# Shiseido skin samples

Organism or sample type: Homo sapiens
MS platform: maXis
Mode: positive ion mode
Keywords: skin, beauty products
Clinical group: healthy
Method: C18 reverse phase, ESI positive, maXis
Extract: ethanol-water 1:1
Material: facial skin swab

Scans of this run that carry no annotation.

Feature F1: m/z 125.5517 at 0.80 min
84.962 604
89.958 747
104.131 571
105.043 999
106.991 988
115.005 813

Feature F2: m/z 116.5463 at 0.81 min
96.032 86
99.001 175
105.037 695
114.044 999
115.008 549

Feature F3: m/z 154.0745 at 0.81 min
105.039 184
105.139 20
116.048 47
117.935 39
125.003 90
132.045 159
133.016 44
133.976 32
134.058 72
142.984 59
151.026 81
154.075 999

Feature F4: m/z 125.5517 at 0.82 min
84.960 578
88.952 573
88.976 177
96.034 461
102.973 385
105.003 426
106.992 999
107.972 401

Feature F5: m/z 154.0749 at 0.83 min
87.025 8
96.033 117
96.066 31
105.039 149
114.043 79
115.005 18
125.003 29
125.057 57
131.978 26
132.042 30
133.052 24
134.059 74
136.108 20
139.039 16
144.029 31
148.025 18
151.026 78
151.048 37
154.075 999

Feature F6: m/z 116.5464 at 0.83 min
88.075 146
96.036 341
99.001 149
105.038 999
105.093 46
114.041 170
114.053 123
115.007 259

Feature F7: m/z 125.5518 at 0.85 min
87.029 684
88.933 210
99.012 245
105.040 999
106.943 178
106.991 468
107.973 318
114.043 388
117.050 404

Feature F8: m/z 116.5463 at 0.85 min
77.069 185
99.041 152
105.039 181
114.044 999
115.008 364

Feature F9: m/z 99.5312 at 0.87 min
76.517 654
79.017 999
90.525 392
97.028 448

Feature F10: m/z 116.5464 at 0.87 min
78.024 43
100.027 118
105.040 703
114.044 999
115.009 173

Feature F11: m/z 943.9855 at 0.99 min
157.085 119
369.860 32
394.340 156
444.757 53
485.176 17
599.206 92
601.736 46
602.941 80
755.781 52
760.837 62
774.670 61
808.730 35
871.702 80
943.998 999

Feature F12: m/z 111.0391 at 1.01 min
74.977 402
87.003 848
88.022 999
100.032 956
